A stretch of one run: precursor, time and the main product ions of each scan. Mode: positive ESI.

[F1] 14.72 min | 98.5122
# mz,Abund
79.0219,4
86.0067,7
87.0045,100
88.0060,12
88.0232,4
90.9492,6
95.0142,15
96.0093,77
97.0102,17

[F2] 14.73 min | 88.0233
# mz,Abund
77.9961,64
86.0065,100

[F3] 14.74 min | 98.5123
# mz,Abund
77.9986,3
86.0047,6
86.9294,3
87.0041,86
87.0563,2
88.0006,3
88.0924,2
90.9466,6
95.0104,4
96.0089,100
97.0118,6

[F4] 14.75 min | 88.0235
# mz,Abund
77.9990,48
82.9960,29
86.0073,100

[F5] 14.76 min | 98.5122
# mz,Abund
77.9987,3
86.0080,7
87.0046,80
88.0032,2
88.0254,5
88.9505,3
90.9450,6
95.0121,6
96.0092,100
97.0082,7

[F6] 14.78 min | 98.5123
# mz,Abund
77.9990,3
86.0069,4
87.0039,100
88.0042,3
90.9466,6
95.0114,9
96.0094,66
97.0091,6

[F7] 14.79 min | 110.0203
# mz,Abund
77.9996,5
86.0064,6
87.0043,100
88.0049,5
90.9490,2
95.0115,5
96.0095,87
97.0105,6
98.0145,6
99.0133,28
99.9464,3
105.0150,9
108.0192,4
110.0200,14

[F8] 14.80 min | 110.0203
# mz,Abund
77.9987,5
86.0062,6
87.0040,100
88.0059,3
95.0112,5
96.0096,77
97.0092,4
98.0135,9
99.0135,30
99.9477,6
105.0153,13
108.0191,4
110.0202,14

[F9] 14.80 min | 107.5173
# mz,Abund
77.0025,15
84.9614,16
86.0067,100
87.0007,25
88.0252,11
95.0107,72
95.0324,13
97.9540,8
99.0114,30
104.0192,23

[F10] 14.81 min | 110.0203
# mz,Abund
77.9990,7
86.0061,6
87.0040,100
90.9487,3
95.0127,4
96.0092,94
97.0101,5
98.0140,5
99.0132,34
100.0131,4
105.0140,10
106.0142,3
107.0206,2
108.0191,3
110.0201,17

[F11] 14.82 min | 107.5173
# mz,Abund
78.9994,17
86.0057,100
87.0049,15
94.9991,19
95.0141,16
95.0786,20
96.0166,19
97.0078,36
104.0170,19
104.0388,22

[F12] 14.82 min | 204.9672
# mz,Abund
114.9748,25
118.9376,17
128.9565,20
142.0458,24
142.9630,18
146.9610,22
148.0445,20
158.9720,19
160.0201,16
163.1051,21
163.9406,31
178.0587,19
181.0119,16
181.9539,24
183.0365,46
184.0488,24
185.0506,32
186.9522,54
186.9958,22
190.0710,44
191.0601,23
192.0395,100
194.9519,22
199.0737,18
200.0505,19
201.0416,16
201.9535,19
202.9368,18

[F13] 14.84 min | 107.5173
# mz,Abund
86.0073,100
87.0030,18
95.0098,32
96.0105,16
98.0152,19
104.0082,20
105.0133,22

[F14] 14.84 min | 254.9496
# mz,Abund
84.9587,18
151.9660,13
158.9188,12
165.9001,16
165.9865,13
179.8889,13
185.0754,16
195.8849,12
201.9277,46
203.9064,11
203.9381,25
212.9494,15
213.9242,100
214.9153,11
217.9348,14
225.8954,11
226.9316,12
230.9183,12
230.9953,18
231.0813,11
231.9348,79
232.9353,27
239.9335,12
243.0705,11
245.9196,13
251.9245,14
252.9556,14
253.1686,18

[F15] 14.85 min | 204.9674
# mz,Abund
101.9402,10
108.9562,12
118.9754,10
131.9748,16
135.9451,12
151.0139,18
155.9731,10
158.9613,10
163.9420,22
168.0528,11
169.0226,15
171.2090,13
172.0286,12
178.9684,14
179.2162,11
181.0317,17
181.0672,16
181.9521,21
186.9609,14
192.0374,100
193.0438,28
194.9470,20
194.9845,33
197.0086,18
200.9550,16
201.0656,15
202.0652,13
204.9664,65

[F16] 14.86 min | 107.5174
# mz,Abund
86.0079,100
87.0039,35
88.9509,17
89.9487,17
94.9894,17
95.0135,35
96.0103,22
98.0154,17
104.0161,25
105.0298,23

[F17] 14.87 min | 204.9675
# mz,Abund
84.9597,14
114.9689,46
124.9606,22
128.9508,36
137.9697,14
146.9671,23
147.9598,13
157.0625,17
158.0009,22
160.0186,25
169.0230,23
172.0280,34
176.9749,40
179.0426,19
179.9444,29
181.0322,19
181.9507,13
183.0354,20
185.0583,14
186.9031,14
186.9555,35
191.7912,16
192.0394,100
192.1045,17
193.9511,14
194.0431,22
194.9785,28
204.9658,28

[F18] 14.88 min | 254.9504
# mz,Abund
141.9569,11
169.9337,44
179.9311,11
185.9268,14
193.8960,15
194.9454,16
195.9186,23
203.9365,13
207.9400,12
213.9223,100
214.9230,34
214.9562,14
215.9017,15
215.9291,12
221.0605,18
230.9557,20
231.9017,11
231.9327,42
232.9276,29
233.9388,12
235.9833,12
236.9434,27
240.9299,12
241.9108,12
243.9045,12
250.9427,41
252.9739,14
254.9482,53

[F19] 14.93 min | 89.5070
# mz,Abund
77.9990,5
86.0056,6
87.0044,100

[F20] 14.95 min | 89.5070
# mz,Abund
77.9992,6
86.0079,3
87.0040,100

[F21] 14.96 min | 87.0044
# mz,Abund
74.9361,10
76.9326,11
84.9592,46
85.0096,5
87.0039,100

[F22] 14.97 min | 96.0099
# mz,Abund
77.9998,8
86.0110,8
87.0043,100
94.0132,18
94.0662,10
96.0092,77

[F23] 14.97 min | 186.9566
# mz,Abund
90.9473,18
92.9656,10
105.9359,16
107.9463,10
113.9404,10
114.9732,11
116.9735,27
117.9800,30
118.9693,17
119.9673,18
123.0803,15
125.9614,8
126.9630,11
127.9800,12
129.9485,9
132.9652,9
135.9298,13
136.9558,26
141.9585,15
145.9294,33
146.9619,27
153.9458,17
154.9333,13
155.9600,15
159.9688,11
163.9422,62
181.9531,100
184.9704,15

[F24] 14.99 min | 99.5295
# mz,Abund
77.9997,10
81.8740,4
81.9367,4
81.9915,2
86.0061,13
87.0047,100
87.0779,4
88.0029,4
88.9505,3
90.9478,14
92.9143,3
95.0107,6
96.0100,64
97.0107,6
97.0288,3

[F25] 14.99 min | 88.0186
# mz,Abund
74.9338,100

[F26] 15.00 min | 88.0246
# mz,Abund
74.9371,43
76.9336,63
81.9357,39
86.0044,100

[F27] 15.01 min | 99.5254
# mz,Abund
77.9988,3
86.0082,9
87.0043,100
88.0237,10
90.9465,8
95.0131,4
96.0098,77
97.0074,6

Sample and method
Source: Citrus sinensis
Mass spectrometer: maXis 4G
Preparation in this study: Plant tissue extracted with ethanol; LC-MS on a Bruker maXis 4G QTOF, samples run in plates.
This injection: strain: Hamlin; material: Leaf; genotype: rootstock: Swingle; hlb disease rating: 3
Project: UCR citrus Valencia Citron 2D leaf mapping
